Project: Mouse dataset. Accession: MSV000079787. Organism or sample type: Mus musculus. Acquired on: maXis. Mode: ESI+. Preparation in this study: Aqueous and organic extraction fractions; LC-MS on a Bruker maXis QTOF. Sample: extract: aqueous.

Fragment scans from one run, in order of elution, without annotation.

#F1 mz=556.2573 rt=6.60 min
|m/z (Th)|Abund|
|---:|---:|
|554.241|1.00|
|538.250|0.66|
|537.239|0.29|
|539.256|0.21|
|540.257|0.18|
|457.322|0.16|
|518.213|0.16|
|475.333|0.13|
|201.161|0.12|
|521.249|0.11|
|379.185|0.10|
|161.093|0.10|
|285.127|0.10|
|463.380|0.10|

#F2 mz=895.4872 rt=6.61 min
|m/z (Th)|Abund|
|---:|---:|
|895.485|1.00|
|187.074|0.95|
|432.277|0.91|
|198.087|0.88|
|345.140|0.84|
|317.148|0.76|
|877.491|0.60|
|327.131|0.60|
|343.197|0.60|
|531.286|0.58|
|464.283|0.58|
|430.231|0.58|
|288.123|0.55|
|201.120|0.54|

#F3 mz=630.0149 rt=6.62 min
|m/z (Th)|Abund|
|---:|---:|
|538.251|1.00|
|539.251|0.33|
|556.255|0.30|
|594.295|0.27|
|183.147|0.21|
|595.299|0.17|
|120.079|0.15|
|346.177|0.14|
|577.312|0.13|
|129.104|0.13|
|566.297|0.13|
|544.264|0.12|
|159.072|0.11|
|557.264|0.11|

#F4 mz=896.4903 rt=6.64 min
|m/z (Th)|Abund|
|---:|---:|
|136.077|1.00|
|129.101|0.54|
|242.183|0.52|
|538.248|0.49|
|201.118|0.44|
|197.132|0.43|
|173.129|0.41|
|432.284|0.40|
|464.280|0.38|
|243.137|0.38|
|260.195|0.37|
|869.435|0.36|
|382.173|0.36|
|539.267|0.35|

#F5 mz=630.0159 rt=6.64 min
|m/z (Th)|Abund|
|---:|---:|
|538.247|1.00|
|539.254|0.32|
|556.262|0.23|
|286.150|0.16|
|595.303|0.15|
|540.250|0.12|
|594.305|0.11|
|391.215|0.11|
|275.166|0.10|
|269.133|0.10|
|536.222|0.10|
|104.052|0.10|
|607.266|0.09|
|251.103|0.09|

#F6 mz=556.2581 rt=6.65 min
|m/z (Th)|Abund|
|---:|---:|
|554.249|1.00|
|538.245|0.58|
|521.214|0.29|
|536.234|0.29|
|556.258|0.26|
|539.254|0.24|
|518.204|0.22|
|475.345|0.22|
|476.330|0.20|
|441.099|0.15|
|200.143|0.15|
|287.171|0.14|
|553.375|0.14|
|537.236|0.14|

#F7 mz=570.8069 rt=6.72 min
|m/z (Th)|Abund|
|---:|---:|
|120.080|1.00|
|301.151|0.26|
|260.199|0.24|
|233.160|0.23|
|184.069|0.17|
|521.254|0.17|
|207.112|0.15|
|407.271|0.15|
|309.192|0.14|
|147.029|0.14|
|274.132|0.14|
|242.189|0.14|
|387.026|0.13|
|411.084|0.13|

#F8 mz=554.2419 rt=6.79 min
|m/z (Th)|Abund|
|---:|---:|
|554.246|1.00|
|184.067|0.17|
|537.223|0.11|
|433.068|0.11|
|538.253|0.11|
|518.214|0.10|
|185.157|0.10|
|494.473|0.10|
|129.102|0.09|
|247.164|0.09|
|243.100|0.09|
|135.115|0.09|
|340.656|0.09|
|340.950|0.09|

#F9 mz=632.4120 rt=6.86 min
|m/z (Th)|Abund|
|---:|---:|
|355.262|1.00|
|465.252|0.42|
|447.240|0.37|
|356.265|0.23|
|373.273|0.13|
|448.243|0.09|
|429.230|0.09|
|483.259|0.07|
|431.273|0.06|
|337.257|0.06|
|466.253|0.05|
|245.151|0.05|
|357.268|0.05|
|213.160|0.04|

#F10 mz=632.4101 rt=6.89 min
|m/z (Th)|Abund|
|---:|---:|
|355.263|1.00|
|447.242|0.50|
|465.249|0.41|
|356.268|0.37|
|373.277|0.35|
|466.248|0.27|
|337.257|0.19|
|538.247|0.16|
|448.243|0.16|
|120.085|0.16|
|483.266|0.13|
|429.230|0.12|
|431.281|0.12|
|213.168|0.12|

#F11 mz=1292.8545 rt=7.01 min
|m/z (Th)|Abund|
|---:|---:|
|244.092|1.00|
|357.139|0.52|
|470.224|0.40|
|246.106|0.40|
|357.180|0.34|
|120.080|0.29|
|226.079|0.23|
|811.445|0.21|
|358.144|0.21|
|199.106|0.20|
|187.144|0.19|
|229.082|0.19|
|528.232|0.18|
|553.257|0.18|

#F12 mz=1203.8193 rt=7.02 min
|m/z (Th)|Abund|
|---:|---:|
|357.140|1.00|
|244.092|0.89|
|470.223|0.55|
|120.081|0.46|
|357.176|0.42|
|229.081|0.35|
|129.101|0.34|
|246.109|0.29|
|227.099|0.27|
|226.085|0.26|
|581.278|0.23|
|340.143|0.23|
|682.306|0.22|
|245.095|0.21|

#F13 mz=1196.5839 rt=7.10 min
|m/z (Th)|Abund|
|---:|---:|
|244.093|1.00|
|357.142|0.70|
|216.095|0.35|
|229.081|0.34|
|571.265|0.32|
|246.108|0.30|
|120.079|0.28|
|470.223|0.27|
|471.233|0.27|
|498.222|0.27|
|554.254|0.26|
|219.127|0.24|
|245.097|0.24|
|102.055|0.23|

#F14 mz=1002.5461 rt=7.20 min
|m/z (Th)|Abund|
|---:|---:|
|217.118|1.00|
|401.205|0.53|
|120.080|0.51|
|129.099|0.41|
|229.118|0.37|
|183.114|0.37|
|338.177|0.31|
|110.071|0.30|
|357.149|0.30|
|387.166|0.29|
|546.267|0.28|
|826.435|0.28|
|227.096|0.28|
|285.151|0.28|

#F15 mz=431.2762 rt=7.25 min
|m/z (Th)|Abund|
|---:|---:|
|431.275|1.00|
|383.284|0.30|
|213.167|0.27|
|242.194|0.25|
|413.305|0.25|
|199.147|0.24|
|253.194|0.24|
|411.285|0.22|
|187.146|0.21|
|158.104|0.18|
|147.119|0.17|
|266.060|0.15|
|295.251|0.15|
|161.093|0.15|

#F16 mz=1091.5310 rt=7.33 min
|m/z (Th)|Abund|
|---:|---:|
|1091.530|1.00|
|507.131|0.35|
|424.209|0.24|
|590.301|0.23|
|120.081|0.21|
|231.070|0.20|
|211.147|0.19|
|217.122|0.18|
|244.093|0.16|
|313.148|0.16|
|1001.186|0.16|
|676.327|0.16|
|487.203|0.16|
|508.131|0.16|

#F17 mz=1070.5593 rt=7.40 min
|m/z (Th)|Abund|
|---:|---:|
|423.362|1.00|
|424.369|0.41|
|147.064|0.32|
|145.051|0.30|
|123.119|0.29|
|129.059|0.25|
|405.345|0.23|
|199.113|0.21|
|138.058|0.21|
|120.080|0.20|
|190.091|0.20|
|217.195|0.20|
|141.060|0.19|
|159.098|0.19|

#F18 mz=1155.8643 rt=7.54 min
|m/z (Th)|Abund|
|---:|---:|
|495.293|1.00|
|989.577|0.94|
|332.198|0.56|
|191.115|0.56|
|120.082|0.53|
|868.952|0.49|
|779.447|0.42|
|219.114|0.42|
|990.576|0.40|
|495.795|0.37|
|129.100|0.36|
|568.825|0.35|
|600.243|0.34|
|579.317|0.32|

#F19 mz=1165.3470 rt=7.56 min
|m/z (Th)|Abund|
|---:|---:|
|332.198|1.00|
|219.112|0.60|
|989.589|0.37|
|120.080|0.36|
|185.163|0.35|
|129.102|0.30|
|208.101|0.28|
|104.054|0.27|
|386.205|0.26|
|1162.097|0.25|
|289.144|0.25|
|990.544|0.25|
|495.796|0.24|
|695.342|0.24|

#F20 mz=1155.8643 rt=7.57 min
|m/z (Th)|Abund|
|---:|---:|
|989.576|1.00|
|990.576|0.80|
|666.356|0.63|
|332.196|0.61|
|495.295|0.60|
|219.114|0.58|
|844.452|0.48|
|486.199|0.39|
|779.433|0.38|
|868.440|0.35|
|747.308|0.34|
|120.080|0.33|
|868.944|0.31|
|400.176|0.30|

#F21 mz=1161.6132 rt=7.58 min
|m/z (Th)|Abund|
|---:|---:|
|219.112|1.00|
|332.194|0.93|
|989.581|0.65|
|333.193|0.44|
|666.354|0.44|
|495.285|0.42|
|990.601|0.36|
|868.449|0.33|
|120.077|0.33|
|844.442|0.32|
|990.557|0.31|
|688.289|0.28|
|204.082|0.26|
|495.796|0.26|

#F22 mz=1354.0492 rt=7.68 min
|m/z (Th)|Abund|
|---:|---:|
|429.269|1.00|
|183.149|0.41|
|211.142|0.37|
|332.196|0.25|
|430.272|0.24|
|333.199|0.22|
|1175.566|0.22|
|324.225|0.22|
|219.114|0.21|
|1176.557|0.21|
|191.116|0.19|
|719.322|0.18|
|325.236|0.17|
|620.341|0.17|

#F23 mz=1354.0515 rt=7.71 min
|m/z (Th)|Abund|
|---:|---:|
|429.269|1.00|
|211.144|0.71|
|324.228|0.60|
|332.197|0.49|
|1175.582|0.46|
|844.465|0.40|
|431.273|0.40|
|600.247|0.37|
|747.312|0.37|
|486.204|0.32|
|576.341|0.25|
|219.113|0.25|
|183.149|0.25|
|748.315|0.24|

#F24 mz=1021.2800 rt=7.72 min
|m/z (Th)|Abund|
|---:|---:|
|120.079|1.00|
|332.193|0.79|
|219.113|0.65|
|191.116|0.63|
|159.092|0.48|
|136.072|0.37|
|217.094|0.34|
|173.129|0.33|
|599.275|0.33|
|147.118|0.32|
|429.275|0.26|
|994.512|0.26|
|522.275|0.25|
|204.088|0.25|

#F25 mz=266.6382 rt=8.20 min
|m/z (Th)|Abund|
|---:|---:|
|184.073|1.00|
|180.956|0.45|
|118.920|0.42|
|162.949|0.31|
|104.107|0.29|
|154.938|0.22|
|198.963|0.21|
|112.990|0.21|
|136.932|0.20|
|124.999|0.19|
|228.976|0.16|
|210.967|0.15|
|192.953|0.14|
|163.013|0.14|

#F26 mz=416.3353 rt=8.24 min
|m/z (Th)|Abund|
|---:|---:|
|416.335|1.00|
|121.107|0.20|
|145.046|0.16|
|414.364|0.16|
|265.084|0.15|
|153.047|0.13|
|317.177|0.13|
|126.098|0.13|
|367.865|0.13|
|322.166|0.12|
|331.039|0.12|
|133.066|0.12|
|254.949|0.12|
|267.093|0.12|

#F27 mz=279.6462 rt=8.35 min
|m/z (Th)|Abund|
|---:|---:|
|184.072|1.00|
|125.000|0.65|
|162.946|0.40|
|104.108|0.34|
|240.098|0.32|
|180.956|0.30|
|136.931|0.29|
|166.062|0.24|
|198.966|0.24|
|181.028|0.21|
|118.920|0.18|
|97.969|0.18|
|154.942|0.17|
|110.974|0.16|

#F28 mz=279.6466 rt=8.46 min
|m/z (Th)|Abund|
|---:|---:|
|184.073|1.00|
|162.947|0.52|
|136.931|0.39|
|104.107|0.39|
|112.991|0.35|
|180.955|0.29|
|125.000|0.28|
|118.920|0.21|
|192.957|0.19|
|198.969|0.17|
|154.942|0.16|
|166.060|0.14|
|210.966|0.11|
|185.077|0.07|

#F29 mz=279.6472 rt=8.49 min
|m/z (Th)|Abund|
|---:|---:|
|184.073|1.00|
|136.930|0.39|
|162.947|0.39|
|104.107|0.36|
|112.991|0.34|
|180.957|0.32|
|124.999|0.25|
|118.920|0.23|
|192.957|0.19|
|210.967|0.16|
|198.968|0.14|
|166.063|0.14|
|154.942|0.13|
|135.921|0.11|

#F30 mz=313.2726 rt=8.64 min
|m/z (Th)|Abund|
|---:|---:|
|184.073|1.00|
|104.107|0.45|
|112.992|0.42|
|192.955|0.37|
|162.942|0.24|
|210.967|0.24|
|228.980|0.23|
|131.000|0.22|
|226.012|0.21|
|149.029|0.19|
|136.931|0.19|
|118.920|0.19|
|199.971|0.18|
|181.023|0.16|

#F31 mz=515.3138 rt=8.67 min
|m/z (Th)|Abund|
|---:|---:|
|459.249|1.00|
|104.108|0.47|
|313.274|0.27|
|478.329|0.16|
|146.982|0.14|
|460.251|0.08|
|184.073|0.07|
|515.315|0.05|
|485.775|0.04|
|449.197|0.04|
|162.946|0.04|
|314.278|0.04|
|240.099|0.04|
|479.332|0.04|

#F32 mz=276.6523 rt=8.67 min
|m/z (Th)|Abund|
|---:|---:|
|184.074|1.00|
|104.107|0.46|
|180.958|0.37|
|162.946|0.35|
|136.931|0.28|
|124.999|0.25|
|210.967|0.22|
|112.991|0.16|
|166.063|0.13|
|135.921|0.13|
|118.921|0.12|
|170.911|0.11|
|244.021|0.11|
|198.968|0.10|

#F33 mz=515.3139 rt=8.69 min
|m/z (Th)|Abund|
|---:|---:|
|459.249|1.00|
|104.108|0.45|
|313.274|0.26|
|146.982|0.17|
|478.329|0.12|
|460.252|0.08|
|184.073|0.07|
|515.312|0.06|
|162.946|0.05|
|485.776|0.04|
|180.957|0.04|
|479.331|0.04|
|240.099|0.03|
|449.198|0.03|

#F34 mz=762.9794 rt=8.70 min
|m/z (Th)|Abund|
|---:|---:|
|104.107|1.00|
|515.312|0.38|
|459.248|0.32|
|518.321|0.24|
|762.979|0.23|
|515.814|0.23|
|478.327|0.18|
|184.073|0.18|
|496.340|0.15|
|313.273|0.11|
|485.776|0.10|
|516.316|0.09|
|486.277|0.08|
|105.111|0.07|

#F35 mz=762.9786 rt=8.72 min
|m/z (Th)|Abund|
|---:|---:|
|104.107|1.00|
|515.312|0.31|
|518.320|0.31|
|459.247|0.28|
|515.814|0.26|
|184.072|0.23|
|762.977|0.21|
|478.326|0.18|
|496.339|0.15|
|485.778|0.12|
|313.275|0.11|
|516.315|0.08|
|486.276|0.08|
|519.323|0.06|

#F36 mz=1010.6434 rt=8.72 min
|m/z (Th)|Abund|
|---:|---:|
|518.322|1.00|
|459.249|0.37|
|104.108|0.34|
|519.323|0.17|
|515.312|0.06|
|1010.643|0.06|
|510.357|0.05|
|496.339|0.05|
|460.251|0.05|
|762.977|0.05|
|763.484|0.04|
|515.814|0.03|
|105.110|0.03|
|184.073|0.02|

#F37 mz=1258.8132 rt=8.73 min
|m/z (Th)|Abund|
|---:|---:|
|104.107|1.00|
|518.322|0.71|
|1010.649|0.53|
|1011.141|0.35|
|496.338|0.32|
|1013.650|0.32|
|1011.647|0.24|
|459.248|0.21|
|510.356|0.18|
|762.976|0.16|
|763.487|0.15|
|1014.651|0.14|
|519.322|0.13|
|515.316|0.12|

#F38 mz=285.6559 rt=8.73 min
|m/z (Th)|Abund|
|---:|---:|
|184.073|1.00|
|162.947|0.54|
|136.931|0.51|
|180.958|0.46|
|104.107|0.43|
|112.990|0.42|
|192.957|0.34|
|118.921|0.31|
|210.968|0.22|
|154.942|0.18|
|124.999|0.18|
|198.966|0.12|
|131.001|0.11|
|228.975|0.09|

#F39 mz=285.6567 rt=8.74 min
|m/z (Th)|Abund|
|---:|---:|
|184.072|1.00|
|136.931|0.46|
|162.946|0.45|
|192.956|0.36|
|104.107|0.31|
|180.958|0.31|
|112.991|0.26|
|210.966|0.22|
|125.000|0.21|
|228.977|0.19|
|118.920|0.18|
|198.967|0.12|
|240.032|0.12|
|135.923|0.10|

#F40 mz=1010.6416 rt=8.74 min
|m/z (Th)|Abund|
|---:|---:|
|518.321|1.00|
|459.247|0.33|
|104.107|0.27|
|519.324|0.15|
|460.251|0.06|
|510.354|0.04|
|1010.646|0.04|
|496.338|0.03|
|763.486|0.03|
|762.971|0.03|
|515.317|0.02|
|184.074|0.02|
|520.329|0.02|
|105.109|0.02|

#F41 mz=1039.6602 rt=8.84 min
|m/z (Th)|Abund|
|---:|---:|
|518.320|1.00|
|544.333|0.72|
|459.245|0.51|
|496.330|0.51|
|104.108|0.49|
|184.073|0.39|
|545.333|0.35|
|519.326|0.33|
|485.264|0.26|
|546.350|0.25|
|522.359|0.24|
|542.335|0.24|
|159.093|0.22|
|542.307|0.21|

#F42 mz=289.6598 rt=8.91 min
|m/z (Th)|Abund|
|---:|---:|
|184.073|1.00|
|162.946|0.43|
|104.106|0.41|
|136.933|0.34|
|256.023|0.25|
|180.958|0.25|
|210.969|0.22|
|166.062|0.22|
|139.027|0.21|
|228.947|0.20|
|226.945|0.19|
|125.001|0.19|
|153.019|0.19|
|196.929|0.15|

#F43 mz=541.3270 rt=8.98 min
|m/z (Th)|Abund|
|---:|---:|
|485.262|1.00|
|104.108|0.35|
|339.289|0.17|
|146.982|0.16|
|486.268|0.07|
|184.073|0.06|
|539.317|0.06|
|483.244|0.05|
|441.240|0.04|
|512.289|0.04|
|504.338|0.04|
|541.331|0.03|
|511.795|0.03|
|105.112|0.03|

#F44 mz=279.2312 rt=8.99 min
|m/z (Th)|Abund|
|---:|---:|
|184.073|1.00|
|136.930|0.47|
|180.957|0.38|
|162.945|0.36|
|104.108|0.30|
|192.958|0.27|
|112.991|0.26|
|154.940|0.20|
|118.921|0.19|
|210.967|0.17|
|125.000|0.12|
|181.027|0.11|
|117.069|0.09|
|131.002|0.09|

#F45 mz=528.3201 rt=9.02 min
|m/z (Th)|Abund|
|---:|---:|
|104.106|1.00|
|473.262|0.59|
|184.073|0.40|
|313.273|0.36|
|528.322|0.35|
|339.284|0.34|
|212.049|0.33|
|478.329|0.29|
|485.262|0.27|
|109.102|0.23|
|437.200|0.22|
|498.777|0.21|
|146.982|0.21|
|478.250|0.21|

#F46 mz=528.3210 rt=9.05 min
|m/z (Th)|Abund|
|---:|---:|
|473.265|1.00|
|104.107|0.69|
|471.286|0.47|
|327.288|0.34|
|146.983|0.29|
|184.074|0.27|
|254.991|0.14|
|185.077|0.14|
|339.220|0.14|
|336.679|0.13|
|390.311|0.13|
|162.948|0.12|
|180.951|0.12|
|339.280|0.12|

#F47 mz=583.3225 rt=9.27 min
|m/z (Th)|Abund|
|---:|---:|
|155.008|1.00|
|341.302|0.87|
|184.073|0.46|
|98.985|0.33|
|477.224|0.25|
|342.303|0.18|
|335.007|0.15|
|210.968|0.15|
|365.176|0.13|
|575.220|0.13|
|459.217|0.12|
|185.079|0.10|
|124.999|0.10|
|534.250|0.10|

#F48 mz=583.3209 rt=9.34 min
|m/z (Th)|Abund|
|---:|---:|
|155.010|1.00|
|477.223|0.44|
|341.305|0.38|
|342.303|0.19|
|184.073|0.19|
|228.978|0.18|
|468.219|0.15|
|267.271|0.14|
|192.956|0.14|
|452.211|0.14|
|459.216|0.13|
|495.228|0.13|
|452.983|0.12|
|268.269|0.12|

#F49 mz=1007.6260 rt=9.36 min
|m/z (Th)|Abund|
|---:|---:|
|482.323|1.00|
|341.304|0.80|
|464.312|0.25|
|483.324|0.24|
|342.307|0.17|
|524.370|0.17|
|184.073|0.14|
|421.272|0.10|
|526.309|0.07|
|465.317|0.06|
|310.309|0.06|
|525.378|0.05|
|484.328|0.05|
|216.063|0.05|

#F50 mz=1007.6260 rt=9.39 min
|m/z (Th)|Abund|
|---:|---:|
|524.370|1.00|
|341.304|0.54|
|482.323|0.54|
|525.373|0.40|
|184.073|0.26|
|483.326|0.17|
|464.312|0.16|
|342.307|0.13|
|421.269|0.08|
|526.373|0.08|
|104.107|0.07|
|506.358|0.05|
|216.065|0.04|
|465.315|0.04|

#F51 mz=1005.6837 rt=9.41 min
|m/z (Th)|Abund|
|---:|---:|
|524.371|1.00|
|525.373|0.27|
|184.073|0.17|
|482.322|0.10|
|341.304|0.10|
|104.107|0.06|
|526.376|0.05|
|506.360|0.05|
|464.311|0.03|
|483.325|0.02|
|342.309|0.02|
|507.363|0.01|
|421.269|0.01|
|310.309|0.01|

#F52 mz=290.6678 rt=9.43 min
|m/z (Th)|Abund|
|---:|---:|
|184.072|1.00|
|112.990|0.71|
|192.956|0.51|
|136.932|0.48|
|162.947|0.48|
|104.107|0.45|
|210.969|0.40|
|180.960|0.29|
|125.001|0.25|
|102.927|0.22|
|154.942|0.22|
|172.950|0.21|
|213.952|0.20|
|158.038|0.20|

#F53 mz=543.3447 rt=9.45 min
|m/z (Th)|Abund|
|---:|---:|
|487.280|1.00|
|104.107|0.40|
|341.305|0.21|
|146.982|0.15|
|184.073|0.13|
|506.360|0.10|
|477.229|0.10|
|488.282|0.08|
|543.344|0.07|
|524.369|0.04|
|459.217|0.04|
|342.307|0.04|
|240.100|0.04|
|507.363|0.04|

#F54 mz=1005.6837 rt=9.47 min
|m/z (Th)|Abund|
|---:|---:|
|524.371|1.00|
|525.374|0.28|
|184.073|0.17|
|104.108|0.08|
|341.304|0.07|
|526.378|0.07|
|482.323|0.06|
|506.362|0.06|
|507.362|0.02|
|421.272|0.01|
|185.073|0.01|
|464.312|0.01|
|546.352|0.01|

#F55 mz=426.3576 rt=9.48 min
|m/z (Th)|Abund|
|---:|---:|
|426.355|1.00|
|144.105|0.13|
|265.255|0.11|
|184.069|0.11|
|112.993|0.09|
|367.283|0.09|
|283.186|0.09|
|109.101|0.08|
|107.083|0.08|
|297.203|0.07|
|353.203|0.06|
|170.108|0.06|
|269.174|0.06|
|247.238|0.06|

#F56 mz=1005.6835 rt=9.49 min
|m/z (Th)|Abund|
|---:|---:|
|524.369|1.00|
|525.373|0.29|
|184.073|0.21|
|104.107|0.11|
|341.302|0.10|
|482.325|0.07|
|526.379|0.06|
|464.316|0.05|
|506.359|0.04|
|483.326|0.03|
|546.353|0.02|
|185.078|0.02|
|487.278|0.02|
|507.365|0.02|

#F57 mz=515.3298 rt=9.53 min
|m/z (Th)|Abund|
|---:|---:|
|463.246|1.00|
|184.073|0.94|
|104.107|0.49|
|506.356|0.43|
|477.226|0.37|
|481.259|0.37|
|445.235|0.34|
|494.311|0.25|
|136.930|0.24|
|258.111|0.22|
|495.248|0.20|
|216.981|0.19|
|493.805|0.17|
|154.941|0.17|

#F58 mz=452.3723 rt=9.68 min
|m/z (Th)|Abund|
|---:|---:|
|452.374|1.00|
|184.072|0.20|
|341.181|0.20|
|121.100|0.17|
|137.142|0.17|
|227.085|0.15|
|301.697|0.14|
|394.097|0.14|
|185.079|0.14|
|280.299|0.13|
|362.079|0.13|
|139.037|0.13|
|223.096|0.13|
|241.969|0.13|

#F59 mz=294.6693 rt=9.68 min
|m/z (Th)|Abund|
|---:|---:|
|136.929|1.00|
|118.919|0.55|
|154.941|0.44|
|198.969|0.33|
|184.074|0.27|
|172.951|0.26|
|112.989|0.25|
|162.946|0.24|
|166.062|0.24|
|228.976|0.22|
|180.959|0.20|
|194.988|0.20|
|192.956|0.18|
|193.962|0.17|

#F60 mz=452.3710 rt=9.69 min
|m/z (Th)|Abund|
|---:|---:|
|452.370|1.00|
|144.099|0.23|
|136.928|0.16|
|184.071|0.16|
|367.209|0.15|
|193.163|0.13|
|331.742|0.13|
|363.215|0.13|
|111.113|0.12|
|281.299|0.12|
|300.054|0.12|
|314.186|0.12|
|357.236|0.12|
|133.117|0.11|
